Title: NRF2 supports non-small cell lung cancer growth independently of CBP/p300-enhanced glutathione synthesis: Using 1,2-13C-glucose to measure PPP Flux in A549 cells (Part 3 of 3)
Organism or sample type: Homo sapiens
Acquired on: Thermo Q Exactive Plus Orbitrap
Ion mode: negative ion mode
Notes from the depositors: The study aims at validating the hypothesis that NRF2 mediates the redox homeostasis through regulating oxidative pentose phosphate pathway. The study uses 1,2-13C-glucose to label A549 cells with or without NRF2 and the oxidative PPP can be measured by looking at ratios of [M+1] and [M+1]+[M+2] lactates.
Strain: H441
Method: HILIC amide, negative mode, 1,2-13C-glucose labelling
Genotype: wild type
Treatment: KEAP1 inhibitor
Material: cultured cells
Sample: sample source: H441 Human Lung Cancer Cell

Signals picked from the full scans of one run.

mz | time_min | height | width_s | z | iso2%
224.978 | 4.02 | 1.2e6 | 7 | - | -
308.940 | 4.02 | 4.9e5 | 9 | - | -
157.056 | 4.02 | 4.8e5 | 2 | - | -
137.035 | 4.02 | 3.8e5 | 1 | - | -
199.133 | 4.02 | 3.1e5 | 31 | - | -
91.030 | 4.03 | 4.1e6 | 5 | - | -
141.010 | 4.03 | 3.3e5 | 1 | - | -
157.053 | 4.03 | 6.9e5 | 2 | - | -
418.975 | 4.03 | 6.4e5 | 3 | - | -
516.951 | 4.03 | 3.1e5 | 3 | - | -
116.062 | 4.04 | 7.9e5 | 4 | - | -
404.959 | 4.04 | 4.6e5 | 3 | - | -
65.013 | 4.04 | 1.7e6 | 14 | - | -
61.017 | 4.05 | 4.2e6 | 1 | - | -
138.039 | 4.05 | 1.6e6 | 1 | - | -
101.023 | 4.05 | 1.4e6 | 4 | 1 | -
233.007 | 4.05 | 7.9e5 | 3 | 1 | 16
196.059 | 4.05 | 6.1e5 | 4 | - | -
141.069 | 4.05 | 4.1e5 | 3 | - | -
213.149 | 4.05 | 3.1e5 | 15 | - | -
209.066 | 4.05 | 7.3e5 | 4 | 1 | -
113.023 | 4.05 | 4.6e5 | 3 | - | -
267.091 | 4.05 | 3.4e5 | 9 | - | -
211.073 | 4.05 | 3.1e5 | 4 | 1 | 25
114.935 | 4.06 | 2.8e6 | 6 | - | -
119.034 | 4.06 | 1.6e6 | 4 | 1 | 9
263.097 | 4.06 | 1.0e6 | 4 | - | -
139.050 | 4.06 | 8.2e5 | 2 | - | -
115.039 | 4.06 | 7.0e5 | 19 | - | -
182.056 | 4.06 | 6.6e5 | 2 | - | -
180.033 | 4.06 | 6.1e5 | 2 | - | -
218.991 | 4.06 | 5.8e5 | 3 | - | -
245.043 | 4.06 | 5.6e5 | 2 | - | -
140.963 | 4.06 | 3.6e5 | 2 | - | -
171.027 | 4.06 | 3.3e5 | 3 | - | -
182.043 | 4.06 | 2.8e5 | 3 | - | -
116.933 | 4.06 | 1.5e6 | 6 | - | -
181.028 | 4.06 | 5.9e5 | 3 | - | -
213.186 | 4.06 | 3.4e5 | 20 | - | -
134.046 | 4.07 | 3.1e6 | 6 | - | -
75.008 | 4.07 | 9.7e5 | 2 | - | -
135.079 | 4.07 | 4.0e5 | 3 | - | -
309.023 | 4.08 | 1.5e6 | 5 | 1 | 26
249.977 | 4.08 | 5.8e5 | 7 | - | -
242.044 | 4.08 | 3.5e5 | 2 | - | -
131.070 | 4.08 | 2.8e5 | 13 | - | -
171.102 | 4.08 | 4.5e5 | 17 | 1 | -
87.008 | 4.08 | 3.8e5 | 7 | - | -
227.201 | 4.08 | 3.8e5 | 13 | - | -
83.024 | 4.08 | 3.1e5 | 6 | - | -
125.899 | 4.09 | 3.9e5 | 2 | - | -
130.086 | 4.09 | 2.2e6 | 4 | - | -
204.020 | 4.09 | 4.5e5 | 4 | - | -
140.962 | 4.09 | 4.3e5 | 6 | - | -
105.018 | 4.09 | 7.9e5 | 7 | - | -
147.946 | 4.09 | 3.6e5 | 7 | - | -
116.927 | 4.09 | 3.6e5 | 9 | - | -
116.062 | 4.10 | 5.9e5 | 1 | - | -
205.024 | 4.10 | 4.5e5 | 4 | - | -
94.979 | 4.10 | 3.8e5 | 8 | - | -
61.017 | 4.10 | 4.1e6 | 2 | - | -
168.989 | 4.10 | 3.6e6 | 6 | 1 | -
293.049 | 4.10 | 3.2e6 | 3 | 1 | 26
112.984 | 4.10 | 3.0e6 | 8 | - | -
123.901 | 4.10 | 1.4e6 | 3 | - | -
75.008 | 4.10 | 1.4e6 | 2 | 1 | -
255.233 | 4.10 | 1.1e6 | 28 | - | -
61.987 | 4.10 | 6.8e5 | 4 | - | -
141.010 | 4.10 | 5.1e5 | 7 | - | -
291.008 | 4.10 | 4.7e5 | 4 | - | -
117.018 | 4.10 | 4.4e5 | 5 | - | -
196.994 | 4.10 | 3.8e5 | 3 | - | -
107.025 | 4.10 | 3.3e5 | 5 | - | -
121.028 | 4.10 | 3.0e5 | 13 | - | -
140.985 | 4.10 | 3.0e5 | 8 | - | -
185.154 | 4.10 | 2.9e5 | 19 | - | -
138.039 | 4.11 | 4.8e6 | 4 | - | -
91.030 | 4.11 | 4.8e6 | 6 | - | -
212.979 | 4.11 | 1.2e6 | 6 | - | -
220.007 | 4.11 | 1.2e6 | 2 | 1 | 10
209.004 | 4.11 | 7.0e5 | 6 | - | -
247.044 | 4.11 | 4.4e5 | 3 | 1 | -
235.981 | 4.11 | 3.4e5 | 3 | - | -
223.020 | 4.11 | 1.9e6 | 6 | - | -
155.001 | 4.11 | 1.7e6 | 12 | - | -
283.264 | 4.11 | 8.8e5 | 13 | - | -
305.023 | 4.11 | 7.0e5 | 4 | 1 | -
172.957 | 4.11 | 5.9e5 | 6 | - | -
243.019 | 4.11 | 5.1e5 | 2 | - | -
125.899 | 4.11 | 5.0e5 | 2 | - | -
296.059 | 4.11 | 4.1e5 | 3 | - | -
135.970 | 4.11 | 4.1e5 | 5 | - | -
203.017 | 4.12 | 3.5e6 | 4 | - | -
61.017 | 4.12 | 4.2e6 | 5 | - | -
217.033 | 4.12 | 2.8e6 | 6 | 1 | 13
116.062 | 4.12 | 4.4e5 | 1 | - | -
119.016 | 4.13 | 1.7e6 | 8 | - | -
102.055 | 4.13 | 1.5e6 | 3 | - | -
221.030 | 4.13 | 6.7e5 | 6 | - | -
179.037 | 4.13 | 6.4e5 | 7 | - | -
149.045 | 4.13 | 5.6e5 | 6 | - | -
212.004 | 4.13 | 5.3e5 | 2 | - | -
140.961 | 4.13 | 5.2e5 | 2 | - | -
184.058 | 4.13 | 4.5e5 | 2 | - | -
215.014 | 4.13 | 4.3e5 | 3 | - | -
211.001 | 4.13 | 4.0e5 | 2 | - | -
141.071 | 4.13 | 3.6e5 | 1 | - | -
213.008 | 4.13 | 3.0e5 | 2 | - | -
141.011 | 4.13 | 4.8e5 | 2 | - | -
211.082 | 4.13 | 4.3e5 | 2 | 1 | 23
241.217 | 4.13 | 4.2e5 | 17 | - | -
91.030 | 4.14 | 3.8e6 | 4 | - | -
233.007 | 4.14 | 1.2e6 | 4 | 1 | 12
306.982 | 4.14 | 8.4e5 | 2 | - | -
403.000 | 4.14 | 3.8e5 | 3 | - | -
324.953 | 4.14 | 3.1e5 | 5 | - | -
144.972 | 4.15 | 3.2e6 | 1 | 1 | -
167.020 | 4.15 | 2.0e6 | 2 | 1 | -
308.940 | 4.15 | 5.6e5 | 4 | - | -
406.917 | 4.15 | 4.9e5 | 4 | - | -
212.033 | 4.16 | 3.6e5 | 4 | - | -
323.959 | 4.16 | 2.9e5 | 4 | - | -
436.906 | 4.16 | 4.0e6 | 2 | 1 | 28
434.948 | 4.16 | 3.8e6 | 3 | 1 | 23
240.952 | 4.16 | 2.6e6 | 2 | 1 | 14
548.899 | 4.16 | 2.6e6 | 2 | 1 | 42
420.933 | 4.16 | 2.2e6 | 3 | 1 | 18
534.884 | 4.16 | 1.5e6 | 2 | 1 | 36
532.925 | 4.16 | 1.5e6 | 3 | 1 | 31
324.914 | 4.16 | 1.4e6 | 3 | - | -
518.910 | 4.16 | 9.7e5 | 3 | 1 | 38
422.891 | 4.16 | 9.6e5 | 2 | - | -
646.877 | 4.16 | 9.4e5 | 2 | 1 | 41
630.903 | 4.16 | 6.3e5 | 3 | 1 | 35
632.861 | 4.16 | 6.2e5 | 2 | - | -
120.011 | 4.16 | 4.1e5 | 5 | - | -
226.936 | 4.16 | 4.0e5 | 3 | - | -
326.912 | 4.16 | 3.1e5 | 3 | - | -
139.975 | 4.16 | 6.2e5 | 2 | - | -
520.868 | 4.16 | 4.7e5 | 2 | - | -
616.887 | 4.16 | 4.3e5 | 4 | - | -
132.945 | 4.16 | 4.1e5 | 3 | - | -
424.889 | 4.16 | 3.1e5 | 2 | - | -
130.086 | 4.17 | 1.7e6 | 4 | - | -
356.941 | 4.17 | 2.8e5 | 2 | - | -
337.975 | 4.18 | 4.8e5 | 4 | - | -
538.974 | 4.18 | 4.3e5 | 1 | - | -
89.023 | 4.18 | 4.6e6 | 2 | - | -
343.020 | 4.18 | 1.4e6 | 2 | 1 | 27
329.005 | 4.18 | 4.1e5 | 2 | - | -
61.017 | 4.19 | 4.2e6 | 2 | - | -
91.030 | 4.19 | 3.3e6 | 2 | - | -
322.955 | 4.19 | 2.4e6 | 4 | - | -
249.056 | 4.19 | 1.7e6 | 2 | 1 | -
65.013 | 4.19 | 1.5e6 | 3 | - | -
265.075 | 4.19 | 3.4e5 | 2 | - | -
238.994 | 4.19 | 4.0e6 | 5 | 1 | 7
224.978 | 4.19 | 1.4e6 | 4 | - | -
516.951 | 4.19 | 7.6e5 | 2 | 1 | 27
502.936 | 4.19 | 5.4e5 | 1 | - | -
138.039 | 4.19 | 5.3e5 | 3 | - | -
269.249 | 4.19 | 4.4e5 | 23 | - | -
600.913 | 4.19 | 3.0e5 | 2 | - | -
217.003 | 4.19 | 3.0e5 | 11 | - | -
614.929 | 4.19 | 2.9e5 | 1 | - | -
205.989 | 4.19 | 2.6e6 | 1 | - | -
418.974 | 4.19 | 2.4e6 | 2 | 1 | 14
404.958 | 4.19 | 1.3e6 | 1 | 1 | 12
191.973 | 4.19 | 7.0e5 | 1 | - | -
157.086 | 4.19 | 4.9e5 | 15 | - | -
203.017 | 4.19 | 3.8e5 | 4 | - | -
116.062 | 4.19 | 3.5e5 | 2 | - | -
598.954 | 4.19 | 3.4e5 | 1 | - | -
306.981 | 4.20 | 3.3e6 | 2 | 1 | 8
63.961 | 4.20 | 2.8e6 | 1 | - | -
500.978 | 4.20 | 1.4e6 | 1 | 1 | -
141.068 | 4.20 | 1.1e6 | 1 | - | -
327.046 | 4.20 | 7.9e5 | 2 | - | -
287.993 | 4.20 | 6.0e5 | 1 | - | -
486.961 | 4.20 | 5.9e5 | 1 | - | -
292.966 | 4.20 | 5.8e5 | 2 | - | -
568.965 | 4.20 | 4.7e5 | 1 | - | -
467.973 | 4.20 | 3.9e5 | 1 | - | -
390.943 | 4.20 | 3.7e5 | 1 | - | -
202.015 | 4.20 | 2.9e5 | 2 | - | -
388.985 | 4.20 | 3.1e6 | 2 | 1 | -
124.000 | 4.20 | 1.8e6 | 1 | - | -
369.996 | 4.20 | 1.5e6 | 2 | - | -
451.999 | 4.20 | 1.4e6 | 1 | - | -
374.969 | 4.20 | 7.5e5 | 1 | - | -
437.984 | 4.20 | 6.3e5 | 1 | - | -
582.980 | 4.20 | 5.7e5 | 1 | - | -
355.980 | 4.20 | 5.5e5 | 1 | - | -
456.972 | 4.20 | 5.4e5 | 1 | - | -
601.989 | 4.20 | 3.0e5 | 1 | - | -
485.003 | 4.21 | 4.3e6 | 3 | 1 | -
470.988 | 4.21 | 2.3e6 | 2 | 1 | -
552.991 | 4.21 | 1.8e6 | 1 | - | -
116.971 | 4.21 | 1.1e6 | 1 | - | -
64.969 | 4.21 | 1.1e6 | 2 | - | -
534.002 | 4.21 | 1.0e6 | 2 | - | -
616.005 | 4.21 | 8.0e5 | 1 | - | -
254.988 | 4.21 | 5.7e5 | 1 | - | -
519.986 | 4.21 | 4.7e5 | 1 | - | -
538.975 | 4.21 | 4.7e5 | 1 | - | -
131.949 | 4.21 | 4.3e5 | 2 | - | -
82.002 | 4.21 | 3.1e5 | 1 | - | -
340.006 | 4.21 | 4.3e6 | 2 | - | -
422.009 | 4.21 | 3.7e6 | 2 | 1 | -
61.017 | 4.21 | 3.3e6 | 4 | - | -
567.006 | 4.21 | 3.2e6 | 3 | 1 | 12
504.012 | 4.21 | 2.7e6 | 2 | 1 | -
145.964 | 4.21 | 2.3e6 | 1 | - | -
403.020 | 4.21 | 2.2e6 | 1 | - | -
649.009 | 4.21 | 1.8e6 | 3 | 1 | -
258.003 | 4.21 | 1.8e6 | 2 | - | -
485.023 | 4.21 | 1.8e6 | 1 | - | -
634.994 | 4.21 | 1.1e6 | 3 | - | -
321.017 | 4.21 | 1.1e6 | 1 | - | -
266.032 | 4.21 | 9.3e5 | 3 | - | -
567.027 | 4.21 | 9.1e5 | 1 | - | -
173.033 | 4.21 | 6.0e5 | 5 | - | -
177.995 | 4.21 | 5.5e5 | 1 | - | -
241.010 | 4.21 | 5.4e5 | 1 | - | -
325.991 | 4.21 | 5.3e5 | 1 | - | -
194.963 | 4.21 | 3.8e5 | 1 | - | -
217.032 | 4.22 | 2.3e6 | 5 | - | -
586.015 | 4.22 | 1.6e6 | 2 | 1 | -
124.006 | 4.22 | 1.4e6 | 2 | - | -
262.976 | 4.22 | 5.5e5 | 6 | - | -
750.022 | 4.22 | 5.5e5 | 1 | - | -
407.994 | 4.22 | 5.2e5 | 2 | - | -
489.997 | 4.22 | 3.8e5 | 2 | - | -
600.031 | 4.22 | 4.3e6 | 2 | 1 | -
682.035 | 4.22 | 2.3e6 | 2 | - | -
194.988 | 4.22 | 1.9e6 | 5 | - | -
141.006 | 4.22 | 1.2e6 | 5 | - | -
668.019 | 4.22 | 1.2e6 | 2 | - | -
764.037 | 4.22 | 1.1e6 | 2 | - | -
206.010 | 4.22 | 7.2e5 | 1 | - | -
304.849 | 4.23 | 9.5e5 | 1 | - | -
171.027 | 4.23 | 8.0e5 | 7 | - | -
386.778 | 4.23 | 7.8e5 | 1 | - | -
508.985 | 4.23 | 6.5e5 | 6 | - | -
223.125 | 4.23 | 4.9e5 | 2 | - | -
375.015 | 4.23 | 1.8e6 | 14 | - | -
116.971 | 4.23 | 1.5e6 | 4 | - | -
141.026 | 4.23 | 7.7e5 | 3 | - | -
68.781 | 4.23 | 7.4e5 | 2 | - | -
141.033 | 4.23 | 6.9e5 | 4 | - | -
731.012 | 4.23 | 6.4e5 | 5 | - | -
299.036 | 4.23 | 3.8e5 | 3 | - | -
590.988 | 4.23 | 3.5e5 | 2 | - | -
144.024 | 4.23 | 3.2e5 | 2 | - | -
294.982 | 4.23 | 2.9e5 | 3 | - | -
523.001 | 4.24 | 5.0e6 | 10 | - | -
605.005 | 4.24 | 3.2e6 | 10 | - | -
620.023 | 4.24 | 2.9e6 | 15 | - | -
426.982 | 4.24 | 1.1e6 | 4 | - | -
344.979 | 4.24 | 9.7e5 | 4 | - | -
223.031 | 4.24 | 7.7e5 | 3 | - | -
140.998 | 4.24 | 7.1e5 | 7 | - | -
703.028 | 4.24 | 5.3e5 | 4 | - | -
687.008 | 4.24 | 2.0e6 | 9 | - | -
304.855 | 4.24 | 1.0e6 | 2 | - | -
386.785 | 4.24 | 9.1e5 | 2 | - | -
79.450 | 4.24 | 8.6e5 | 4 | - | -
141.005 | 4.24 | 8.2e5 | 3 | - | -
222.914 | 4.24 | 6.0e5 | 2 | - | -
218.036 | 4.24 | 4.6e5 | 4 | - | -
155.032 | 4.24 | 4.4e5 | 3 | - | -
196.994 | 4.25 | 4.6e5 | 3 | - | -
141.008 | 4.25 | 2.7e6 | 4 | - | -
402.037 | 4.25 | 2.3e6 | 3 | - | -
484.040 | 4.25 | 2.1e6 | 2 | - | -
89.042 | 4.25 | 8.6e5 | 3 | - | -
404.044 | 4.25 | 5.7e5 | 2 | - | -
322.041 | 4.25 | 5.0e5 | 2 | - | -
468.707 | 4.25 | 4.4e5 | 3 | - | -
252.046 | 4.25 | 5.0e6 | 2 | 1 | 22
90.046 | 4.25 | 4.5e6 | 3 | - | -
580.059 | 4.25 | 4.5e6 | 3 | 1 | -
744.066 | 4.25 | 1.3e6 | 3 | - | -
199.069 | 4.25 | 1.1e6 | 2 | - | -
606.008 | 4.25 | 6.0e5 | 5 | - | -
156.027 | 4.26 | 3.9e6 | 2 | - | -
418.059 | 4.26 | 3.3e6 | 2 | - | -
662.062 | 4.26 | 3.1e6 | 3 | 1 | 39
582.065 | 4.26 | 1.9e6 | 3 | - | -
566.043 | 4.26 | 1.2e6 | 2 | - | -
648.046 | 4.26 | 1.1e6 | 2 | - | -
294.057 | 4.26 | 8.2e5 | 4 | - | -
61.338 | 4.26 | 8.1e5 | 3 | - | -
486.047 | 4.26 | 5.9e5 | 1 | - | -
95.980 | 4.26 | 5.0e5 | 2 | - | -
769.011 | 4.26 | 4.5e5 | 4 | - | -
500.062 | 4.26 | 2.4e6 | 3 | - | -
225.024 | 4.26 | 1.9e6 | 21 | - | -
320.034 | 4.26 | 1.4e6 | 2 | - | -
879.045 | 4.26 | 1.1e6 | 3 | - | -
158.033 | 4.26 | 1.0e6 | 3 | - | -
469.057 | 4.26 | 8.4e5 | 9 | - | -
68.781 | 4.26 | 8.1e5 | 3 | - | -
458.062 | 4.26 | 5.3e5 | 5 | - | -
198.038 | 4.26 | 5.1e5 | 2 | - | -
291.168 | 4.26 | 3.6e5 | 2 | - | -
124.000 | 4.27 | 4.6e6 | 8 | - | -
212.054 | 4.27 | 2.6e6 | 5 | - | -
79.450 | 4.27 | 1.3e6 | 4 | - | -
469.355 | 4.27 | 8.0e5 | 8 | - | -
223.127 | 4.27 | 7.7e5 | 6 | - | -
198.049 | 4.27 | 7.2e5 | 2 | - | -
238.030 | 4.27 | 6.3e5 | 2 | - | -
636.043 | 4.27 | 5.7e5 | 5 | - | -
77.893 | 4.27 | 4.5e5 | 5 | - | -
227.201 | 4.27 | 4.0e5 | 5 | - | -
370.012 | 4.27 | 3.8e5 | 4 | - | -
717.044 | 4.27 | 1.6e6 | 14 | - | -
305.195 | 4.27 | 1.4e6 | 5 | - | -
468.995 | 4.27 | 1.3e6 | 20 | - | -
387.271 | 4.27 | 1.1e6 | 6 | - | -
127.046 | 4.27 | 1.0e6 | 6 | - | -
704.081 | 4.27 | 8.1e5 | 2 | - | -
288.008 | 4.27 | 6.9e5 | 3 | - | -
551.451 | 4.27 | 4.5e5 | 3 | - | -
130.050 | 4.28 | 2.5e6 | 4 | - | -
294.068 | 4.28 | 1.6e6 | 2 | - | -
141.025 | 4.28 | 1.5e6 | 4 | - | -
130.061 | 4.28 | 1.0e6 | 2 | - | -
622.081 | 4.28 | 8.1e5 | 2 | - | -
376.071 | 4.28 | 2.0e6 | 2 | - | -
210.007 | 4.28 | 1.7e6 | 9 | - | -
387.053 | 4.28 | 1.7e6 | 10 | - | -
458.076 | 4.28 | 1.6e6 | 2 | - | -
457.018 | 4.28 | 1.5e6 | 10 | - | -
540.078 | 4.28 | 1.1e6 | 2 | - | -
239.077 | 4.28 | 9.1e5 | 2 | - | -
376.060 | 4.28 | 8.1e5 | 3 | - | -
79.562 | 4.28 | 2.9e5 | 3 | - | -
553.037 | 4.29 | 4.1e6 | 20 | - | -
141.023 | 4.29 | 2.7e6 | 28 | - | -
783.027 | 4.29 | 2.3e6 | 10 | - | -
139.805 | 4.29 | 4.9e5 | 6 | - | -
127.005 | 4.29 | 9.7e5 | 9 | - | -
149.044 | 4.29 | 8.8e5 | 3 | - | -
444.985 | 4.29 | 4.8e5 | 9 | - | -
117.258 | 4.29 | 5.4e5 | 20 | - | -
113.023 | 4.29 | 3.3e5 | 2 | - | -
144.023 | 4.31 | 5.7e5 | 7 | - | -
119.034 | 4.31 | 5.4e5 | 10 | - | -
145.013 | 4.31 | 1.8e6 | 2 | - | -
126.954 | 4.31 | 8.7e5 | 8 | - | -
166.995 | 4.32 | 4.2e6 | 2 | - | -
331.002 | 4.32 | 2.7e6 | 2 | - | -
413.005 | 4.32 | 2.4e6 | 2 | - | -
702.027 | 4.32 | 1.8e6 | 14 | - | -
101.023 | 4.32 | 1.4e6 | 2 | - | -
304.851 | 4.32 | 1.3e6 | 9 | - | -
141.002 | 4.32 | 8.0e5 | 5 | - | -
68.781 | 4.32 | 7.3e5 | 6 | - | -
234.983 | 4.32 | 5.9e5 | 2 | - | -
480.993 | 4.32 | 5.4e5 | 1 | - | -
70.450 | 4.32 | 4.4e5 | 3 | - | -
248.999 | 4.32 | 3.4e6 | 2 | 1 | 13
70.338 | 4.32 | 2.6e6 | 19 | - | -
305.005 | 4.32 | 1.9e6 | 16 | - | -
79.450 | 4.32 | 1.1e6 | 2 | - | -
621.025 | 4.32 | 1.1e6 | 7 | - | -
141.027 | 4.32 | 1.0e6 | 8 | - | -
96.757 | 4.32 | 7.6e5 | 20 | - | -
70.337 | 4.32 | 7.5e5 | 20 | - | -
61.338 | 4.32 | 7.4e5 | 5 | - | -
362.982 | 4.32 | 7.0e5 | 2 | - | -
468.701 | 4.32 | 6.9e5 | 10 | - | -
77.893 | 4.32 | 4.7e5 | 4 | - | -
269.248 | 4.32 | 3.7e5 | 3 | - | -
495.009 | 4.33 | 1.8e6 | 3 | 1 | -
577.012 | 4.33 | 1.5e6 | 2 | - | -
386.779 | 4.33 | 1.1e6 | 4 | - | -
659.015 | 4.33 | 1.0e6 | 2 | - | -
76.256 | 4.33 | 7.8e5 | 21 | - | -
222.912 | 4.33 | 7.4e5 | 10 | - | -
155.031 | 4.33 | 4.6e5 | 2 | - | -
141.072 | 4.33 | 3.7e6 | 2 | - | -
95.980 | 4.33 | 1.1e6 | 1 | - | -
82.002 | 4.33 | 6.4e5 | 8 | - | -
470.050 | 4.33 | 5.1e5 | 1 | - | -
142.243 | 4.33 | 4.3e5 | 5 | - | -
305.042 | 4.34 | 1.6e6 | 2 | - | -
784.030 | 4.34 | 4.8e5 | 11 | - | -
137.759 | 4.34 | 3.6e5 | 7 | - | -
206.004 | 4.34 | 3.4e5 | 3 | - | -
167.032 | 4.34 | 4.0e5 | 1 | - | -
61.226 | 4.35 | 1.5e6 | 19 | - | -
282.057 | 4.35 | 1.5e6 | 3 | - | -
390.034 | 4.35 | 1.1e6 | 6 | - | -
186.038 | 4.35 | 8.5e5 | 4 | - | -
109.985 | 4.35 | 5.8e5 | 2 | - | -
799.047 | 4.35 | 4.8e5 | 3 | - | -
364.061 | 4.35 | 2.0e6 | 3 | - | -
